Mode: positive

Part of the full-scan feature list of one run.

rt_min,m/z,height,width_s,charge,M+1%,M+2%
0.40,373.218,5.6e3,2,-,-,-
0.40,484.280,5.1e3,2,-,-,-
0.40,125.069,4.8e3,1,-,-,-
0.40,363.188,4.5e3,1,-,-,-
0.40,302.136,4.3e3,2,-,-,-
0.40,409.009,4.3e3,3,-,-,-
0.40,388.232,4.2e3,2,-,-,-
0.40,384.000,3.9e3,2,-,-,-
0.40,378.117,3.9e3,2,-,-,-
0.40,172.132,1.2e4,1,-,-,-
0.40,327.064,8.9e3,3,-,-,-
0.40,100.020,7.2e3,2,-,-,-
0.40,303.204,5.8e3,2,-,-,-
0.40,428.288,5.5e3,1,-,-,-
0.40,332.884,5.2e3,2,-,-,-
0.41,275.936,1.0e4,5,-,-,-
0.41,234.908,7.0e3,5,-,-,-
0.41,192.158,6.5e3,2,-,-,-
0.41,192.032,6.1e3,3,-,-,-
0.41,145.048,5.0e3,2,-,-,-
0.41,259.958,3.9e3,3,-,-,-
0.41,161.979,1.1e4,8,1,16,-
0.41,283.985,5.3e3,6,-,-,-
0.41,207.985,4.7e3,10,-,-,-
0.42,147.112,5.8e3,8,-,-,-
0.42,254.011,5.3e3,3,-,-,-
0.43,316.996,7.1e3,8,-,-,-
0.43,279.096,7.0e3,5,-,-,-
0.43,193.930,1.1e4,9,-,-,-
0.44,218.983,1.3e4,8,-,-,-
0.44,236.070,1.1e4,3,-,-,-
0.44,292.199,5.6e3,4,1,15,-
0.45,179.990,5.6e3,8,-,-,-
0.45,195.968,2.3e4,9,-,-,-
0.46,196.985,6.0e3,3,-,-,-
0.46,236.073,1.2e4,2,-,-,-
0.47,172.975,5.3e3,6,-,-,-
0.47,232.010,3.8e3,5,-,-,-
0.48,223.965,5.1e3,2,-,-,-
0.48,232.013,3.9e3,3,-,-,-
0.49,123.040,4.6e3,7,-,-,-
0.49,112.005,4.4e3,6,-,-,-
0.50,142.975,6.0e3,6,-,-,-
0.51,110.008,1.8e4,7,-,-,-
0.51,128.950,1.6e4,8,-,-,-
0.51,156.041,8.4e3,3,-,-,-
0.51,176.038,6.3e3,2,-,-,-
0.51,159.969,6.1e3,5,-,-,-
0.51,154.990,4.6e3,5,-,-,-
0.51,223.962,4.6e3,5,-,-,-
0.52,192.031,4.8e3,3,-,-,-
0.52,255.945,3.9e3,4,-,-,-
0.52,141.000,2.0e4,1,-,-,-
0.52,77.038,1.8e4,1,-,-,-
0.52,131.086,1.6e4,2,-,-,-
0.52,273.956,1.4e4,2,-,-,-
0.52,88.021,1.4e4,1,-,-,-
0.53,202.038,1.5e4,2,-,-,-
0.53,160.133,9.1e3,2,1,11,-
0.53,279.092,7.4e3,18,-,-,-
0.53,327.057,1.7e4,2,2,20,-
0.54,196.987,2.7e4,2,-,-,-
0.54,161.012,1.5e4,2,-,-,-
0.54,267.059,1.1e4,2,-,-,-
0.54,189.123,9.3e3,1,-,-,-
0.54,346.036,6.8e3,3,-,-,-
0.54,150.982,6.8e3,1,-,-,-
0.54,390.985,6.7e3,1,-,-,-
0.54,181.009,5.4e3,2,-,-,-
0.54,112.050,2.5e4,2,-,-,-
0.54,146.027,1.7e4,3,-,-,-
0.54,263.008,1.5e4,3,-,-,-
0.54,186.112,1.5e4,1,1,13,-
0.54,324.059,1.3e4,3,-,-,-
0.54,192.009,1.2e4,1,-,-,-
0.54,368.990,1.1e4,2,-,-,-
0.54,372.112,1.1e4,2,-,-,-
0.54,210.018,9.8e3,2,-,-,-
0.54,177.548,9.8e3,2,-,-,-
0.54,259.134,8.2e3,2,-,-,-
0.54,331.046,7.6e3,1,-,-,-
0.54,348.069,6.8e3,2,-,-,-
0.54,172.132,6.6e3,2,-,-,-
0.54,362.012,6.1e3,3,-,-,-
0.54,283.037,5.1e3,2,-,-,-
0.54,230.113,4.9e3,2,-,-,-
0.54,96.008,4.9e3,2,-,-,-
0.54,100.022,4.7e3,2,-,-,-
0.54,517.260,4.5e3,2,-,-,-
0.55,192.159,4.7e3,2,-,-,-
0.55,223.008,3.9e3,2,-,-,-
0.55,309.049,1.8e4,2,1,10,-
0.55,203.042,1.6e4,2,-,-,-
0.55,233.981,9.5e3,1,-,-,-
0.55,154.035,8.4e3,3,-,-,-
0.55,293.071,4.1e3,2,-,-,-
0.56,110.976,2.6e4,3,-,-,-
0.56,188.023,2.3e4,3,-,-,-
0.56,128.986,2.1e4,1,-,-,-
0.56,136.024,1.9e4,2,-,-,-
0.56,119.018,1.5e4,1,-,-,-
0.56,173.012,8.0e3,2,-,-,-
0.56,297.013,7.3e3,2,-,-,-
0.56,316.989,6.7e3,2,-,-,-
0.56,244.971,6.1e3,2,-,-,-
0.56,139.017,5.3e3,5,-,-,-
0.56,160.018,5.3e3,1,-,-,-
0.56,146.996,4.5e3,2,-,-,-
0.56,180.542,4.2e3,3,-,-,-
0.56,183.008,4.1e3,3,-,-,-
0.56,302.971,7.9e3,4,-,-,-
0.56,252.988,5.2e3,2,-,-,-
0.56,365.005,4.4e3,3,-,-,-
0.56,191.981,4.4e3,2,-,-,-
0.56,354.942,4.4e3,3,-,-,-
0.56,167.511,3.9e3,3,-,-,-
0.57,346.996,1.8e4,2,-,-,-
0.57,393.000,6.8e3,2,-,-,-
0.57,158.505,5.5e3,3,-,-,-
0.57,145.050,5.5e3,2,-,-,-
0.57,377.024,4.5e3,2,-,-,-
0.57,96.044,8.1e3,2,-,-,-
0.58,337.054,6.4e3,2,-,-,-
0.58,87.026,4.9e3,2,-,-,-
0.59,324.043,2.5e4,2,1,14,-
0.59,313.051,9.1e3,3,-,-,-
0.59,249.046,5.2e3,4,-,-,-
0.59,283.034,4.1e3,3,-,-,-
0.59,208.973,4.0e3,3,-,-,-
0.59,439.012,3.9e3,3,-,-,-
0.60,288.028,9.2e3,2,2,28,-
0.60,401.059,8.6e3,2,-,-,-
0.60,300.008,8.1e3,2,-,-,-
0.60,317.537,4.5e3,2,-,-,-
0.60,177.024,4.3e3,3,-,-,-
0.60,156.020,1.8e4,2,2,13,-
0.60,295.062,1.7e4,3,-,-,-
0.60,236.970,1.3e4,3,-,-,-
0.60,120.019,1.2e4,3,1,8,-
0.60,117.519,1.2e4,3,-,-,-
0.60,138.671,1.0e4,2,-,-,-
0.60,291.999,9.7e3,2,2,24,-
0.60,224.039,9.6e3,1,-,-,-
0.60,341.057,9.0e3,2,1,34,19
0.60,94.040,7.5e3,3,-,-,-
0.60,327.001,6.9e3,2,-,-,-
0.60,88.000,5.6e3,3,-,-,-
0.60,290.973,3.9e3,2,-,-,-
0.61,237.989,2.5e4,3,-,-,-
0.61,247.141,1.3e4,3,-,-,-
0.61,108.513,9.9e3,3,-,-,-
0.61,239.009,8.3e3,3,-,-,-
0.61,216.017,5.7e3,3,-,-,-
0.61,97.006,4.8e3,2,-,-,-
0.64,404.015,3.9e3,3,-,-,-
0.64,229.155,9.7e3,4,-,-,-
0.64,218.980,5.4e3,4,-,-,-
0.65,110.008,2.1e4,2,-,-,-
0.65,165.046,4.5e3,3,-,-,-
0.66,150.077,1.5e4,3,-,-,-
0.68,405.207,6.9e3,3,1,21,-
0.68,116.511,5.0e3,3,-,-,-
0.68,223.032,3.9e3,3,-,-,-
0.68,320.029,1.6e4,2,-,-,-
0.68,288.962,1.0e4,3,-,-,-
0.68,172.014,1.0e4,3,-,-,-
0.68,250.025,9.9e3,4,-,-,-
0.68,227.032,7.4e3,3,-,-,-
0.68,366.034,7.3e3,3,1,25,-
0.68,167.996,7.3e3,3,-,-,-
0.68,125.516,6.8e3,3,-,-,-
0.68,510.009,6.6e3,2,-,-,-
0.68,297.037,6.5e3,3,-,-,-
0.68,135.029,5.0e3,3,-,-,-
0.68,237.995,4.9e3,3,-,-,-
0.68,361.035,4.7e3,3,-,-,-
0.68,418.001,4.6e3,3,-,-,-
0.68,487.020,4.5e3,2,-,-,-
0.69,232.013,1.5e4,3,-,-,-
0.69,273.038,9.6e3,3,-,-,-
0.69,255.006,8.9e3,5,2,20,-
0.69,278.020,7.7e3,4,-,-,-
0.69,84.044,7.1e3,3,-,-,-
0.69,209.021,7.0e3,3,1,12,-
0.69,181.020,6.9e3,3,2,17,-
0.69,269.529,6.7e3,3,-,-,-
0.69,296.031,5.6e3,4,-,-,-
0.69,338.040,5.4e3,2,-,-,-
0.69,198.024,4.9e3,4,-,-,-
0.69,262.040,4.7e3,2,-,-,-
0.69,455.948,4.5e3,3,-,-,-
0.70,257.059,5.5e3,3,-,-,-
0.70,320.945,4.1e3,3,-,-,-
0.70,241.153,1.0e4,4,1,12,-
0.73,154.991,6.2e3,26,-,-,-
0.73,218.980,5.0e3,8,-,-,-
0.73,248.149,2.5e4,6,1,12,-
0.73,128.951,1.9e4,312,-,-,-
0.74,139.987,4.6e3,47,-,-,-
0.74,112.977,4.2e3,9,-,-,-
0.75,79.018,5.5e3,23,-,-,-
0.75,255.945,5.1e3,5,-,-,-
0.75,151.034,4.3e3,10,-,-,-
0.76,159.968,1.0e4,22,-,-,-
0.77,273.955,6.9e3,9,-,-,-
0.77,203.034,6.0e3,6,-,-,-
0.78,118.122,5.7e3,13,-,-,-
0.79,206.045,4.2e3,3,-,-,-
0.80,318.166,4.2e3,5,1,18,-
0.81,172.037,4.8e3,5,-,-,-
0.81,399.002,4.7e3,6,-,-,-
0.81,388.062,4.6e3,5,-,-,-
0.82,346.018,1.5e4,6,-,-,-
0.82,192.008,1.3e4,6,-,-,-
0.82,380.995,1.2e4,5,-,-,-
0.82,181.026,8.3e3,3,-,-,-
0.82,218.151,7.0e3,22,-,-,-
0.82,133.049,5.1e3,5,-,-,-
0.82,213.512,4.8e3,6,-,-,-
0.82,332.010,4.4e3,5,2,29,-
0.82,306.026,4.2e3,4,2,24,-
0.82,210.020,1.2e4,4,-,-,-
0.82,180.539,7.0e3,4,-,-,-
0.82,364.063,6.1e3,9,-,-,-
0.82,344.999,4.8e3,5,-,-,-
0.83,264.051,2.7e4,5,2,21,-
0.83,313.051,2.5e4,5,-,-,-
0.83,203.007,1.9e4,3,-,-,-
0.83,347.038,1.2e4,6,-,-,-
0.83,386.084,6.5e3,4,2,34,-
0.83,388.068,4.4e3,3,-,-,-
0.83,261.057,1.1e4,7,-,-,-
0.83,196.986,1.1e4,5,-,-,-
0.83,412.980,6.6e3,6,1,21,-
0.83,314.051,5.3e3,4,-,-,-
0.83,315.048,4.0e3,6,-,-,-
0.84,162.529,2.5e4,5,2,13,-
0.84,405.058,1.7e4,4,2,28,-
0.84,573.095,1.2e4,4,1,26,9
0.84,590.085,6.1e3,4,1,23,-
0.84,395.049,5.1e3,4,-,-,-
0.84,203.150,3.9e3,6,-,-,-
0.84,283.024,1.6e4,6,-,-,-
0.84,625.061,5.1e3,4,1,30,-
0.85,527.092,7.6e3,3,1,20,-
0.85,251.084,6.1e3,5,-,-,-
0.85,373.560,5.8e3,3,2,47,-
0.85,746.109,5.1e3,3,1,28,-
0.85,483.071,4.4e3,3,2,45,-
0.85,464.096,2.7e4,3,1,17,4
0.85,708.164,5.4e3,3,1,34,-
0.85,510.099,4.8e3,3,-,-,-
0.85,448.121,4.3e3,3,1,34,22
0.86,562.065,5.9e3,3,1,45,-
0.86,103.054,4.7e3,4,-,-,-
0.86,301.075,3.9e3,8,-,-,-
0.86,118.065,1.6e4,4,-,-,-
0.86,109.065,5.0e3,4,-,-,-
0.86,683.115,4.6e3,3,1,31,-
0.86,117.057,4.6e3,4,-,-,-
0.87,204.063,1.9e4,3,-,-,-
0.87,401.100,1.6e4,3,-,-,-
0.87,121.064,1.5e4,4,1,9,-
0.87,317.998,1.1e4,4,1,15,-
0.87,250.054,5.7e3,4,-,-,-
0.87,226.046,3.9e3,3,-,-,-
0.87,77.039,3.9e3,4,-,-,-
0.87,241.156,4.0e3,7,-,-,-
0.88,220.026,6.1e3,4,-,-,-
0.88,134.117,5.0e3,19,-,-,-
0.88,349.987,4.8e3,4,-,-,-
0.89,248.149,1.6e4,6,1,11,-
0.89,327.030,7.5e3,5,-,-,-
0.89,170.012,4.1e3,3,-,-,-
0.90,279.092,7.6e3,29,-,-,-
0.90,255.942,4.1e3,6,-,-,-
0.91,360.022,4.0e3,4,-,-,-
0.92,189.007,1.3e4,3,-,-,-
0.92,234.065,4.0e3,3,-,-,-
0.92,322.075,4.0e3,5,-,-,-
0.92,347.151,5.0e3,2,-,-,-
0.92,301.141,4.8e3,2,-,-,-
0.92,344.058,4.4e3,6,-,-,-
0.92,200.076,4.3e3,3,-,-,-
0.92,233.043,4.2e3,3,-,-,-
0.96,255.945,6.5e3,6,-,-,-
0.96,220.023,4.4e3,5,-,-,-
0.96,257.979,4.3e3,3,-,-,-
0.96,236.070,2.0e4,25,-,-,-
0.96,118.121,4.7e3,4,-,-,-
0.96,187.055,4.2e3,17,-,-,-
0.97,273.955,8.4e3,6,-,-,-
0.97,118.125,4.7e3,3,-,-,-
0.97,176.038,7.6e3,3,-,-,-
0.97,231.907,3.8e3,3,-,-,-
1.00,319.153,2.1e4,3,-,-,-
1.00,234.065,1.1e4,4,-,-,-
1.00,454.216,6.9e3,3,1,27,-
1.00,360.180,5.7e3,4,-,-,-
1.00,232.026,5.4e3,3,-,-,-
1.00,318.014,4.9e3,3,1,14,-
1.00,302.151,4.0e3,4,-,-,-
1.00,347.149,2.6e4,3,1,18,-
1.00,470.184,1.8e4,3,1,16,5
1.00,364.139,9.2e3,3,-,-,-
1.00,200.077,9.2e3,4,-,-,-
1.00,300.006,8.8e3,4,-,-,-
1.00,488.195,5.2e3,3,1,23,-
1.00,331.169,5.0e3,3,1,32,21
1.00,516.189,4.9e3,3,1,20,-
1.00,323.125,4.6e3,3,-,-,-
1.00,462.200,4.6e3,2,2,56,-
1.00,403.103,4.5e3,4,1,14,-
1.00,317.115,4.3e3,3,-,-,-
1.00,416.259,4.2e3,3,-,-,-
1.00,421.093,3.9e3,3,-,-,-
1.01,399.109,1.4e4,3,1,14,-
1.01,275.090,7.0e3,5,-,-,-
1.01,331.173,4.4e3,4,-,-,-
1.01,229.087,3.9e3,4,-,-,-
1.02,141.000,2.1e4,1,-,-,-
1.02,198.939,1.4e4,1,-,-,-
1.02,318.878,1.2e4,3,-,-,-
1.02,231.909,1.1e4,1,-,-,-
1.02,220.875,1.1e4,3,-,-,-
1.02,91.054,1.0e4,2,-,-,-
1.02,280.095,8.4e3,3,-,-,-
1.02,259.989,6.0e3,1,-,-,-
1.02,199.188,4.7e3,43,-,-,-
1.02,216.948,3.9e3,2,-,-,-
1.03,385.128,6.5e3,6,-,-,-
1.06,267.059,5.6e3,5,-,-,-
1.06,220.026,5.0e3,2,-,-,-
1.07,272.936,3.8e3,2,-,-,-
1.08,185.023,4.7e3,7,-,-,-
1.08,241.156,4.5e3,12,1,17,-
1.10,218.974,4.2e3,4,-,-,-
1.11,129.978,3.8e3,4,-,-,-
1.11,189.007,4.9e3,3,-,-,-
1.12,218.977,4.5e3,22,-,-,-
1.15,265.086,4.0e3,3,-,-,-
1.16,311.124,5.9e3,5,1,19,-
1.17,176.554,4.7e3,19,-,-,-
1.17,130.966,1.5e4,77,-,-,-
1.17,280.088,5.7e3,2,-,-,-
1.17,272.936,4.4e3,4,-,-,-
1.19,279.096,5.7e3,2,-,-,-
1.19,257.975,6.3e3,3,-,-,-
1.19,280.092,5.9e3,3,-,-,-
1.21,236.073,2.6e4,1,-,-,-
1.22,257.979,6.6e3,6,-,-,-
1.23,255.010,3.9e3,4,-,-,-
1.23,236.999,4.3e3,20,-,-,-
1.25,158.961,7.1e3,26,-,-,-
1.25,279.092,6.3e3,13,-,-,-
1.26,268.103,5.4e3,5,-,-,-
1.27,154.991,5.5e3,25,-,-,-
1.28,136.062,6.7e3,6,-,-,-
1.29,348.069,1.5e4,5,1,13,-
1.31,255.945,8.2e3,13,-,-,-
1.33,273.955,1.4e4,27,-,-,-
1.35,112.006,5.3e3,68,-,-,-
1.36,232.930,5.3e3,4,-,-,-
1.36,111.010,4.9e3,76,-,-,-
1.39,185.115,5.7e3,19,-,-,-
1.39,272.936,5.0e3,6,-,-,-
1.40,218.151,1.2e4,33,-,-,-
1.40,255.945,8.9e3,16,-,-,-
1.40,220.023,5.8e3,8,-,-,-
1.41,255.010,3.9e3,6,-,-,-
1.44,257.979,6.3e3,6,-,-,-
1.45,218.974,4.1e3,3,-,-,-
1.47,306.081,1.2e4,6,-,-,-
1.47,159.027,1.4e4,6,-,-,-
1.48,353.041,2.3e4,6,1,15,-
1.48,279.092,5.4e3,5,-,-,-
1.48,322.054,4.3e3,6,-,-,-
1.48,220.999,1.5e4,6,1,11,-
1.48,371.050,7.7e3,6,-,-,-
1.48,229.155,6.5e3,3,-,-,-
1.48,119.035,5.9e3,5,-,-,-
1.48,370.029,3.9e3,5,-,-,-
1.48,574.161,3.9e3,4,1,30,-
1.49,193.003,4.8e3,5,-,-,-
1.49,412.073,3.9e3,4,-,-,-
1.49,269.089,4.8e3,2,1,14,-
1.49,429.068,3.9e3,6,-,-,-
1.50,218.977,4.0e3,2,-,-,-
1.52,88.953,2.8e4,1,-,-,-
1.52,362.889,2.7e4,2,-,-,-
1.52,77.038,1.9e4,1,-,-,-
1.52,198.940,1.6e4,2,-,-,-
1.52,318.879,1.2e4,4,-,-,-
1.52,88.022,1.2e4,1,-,-,-
1.52,151.035,9.5e3,43,-,-,-
1.52,350.834,9.2e3,1,-,-,-
1.52,188.918,9.1e3,1,-,-,-
1.52,100.112,8.7e3,1,-,-,-
1.52,368.845,5.6e3,1,-,-,-
1.53,257.975,6.2e3,5,-,-,-
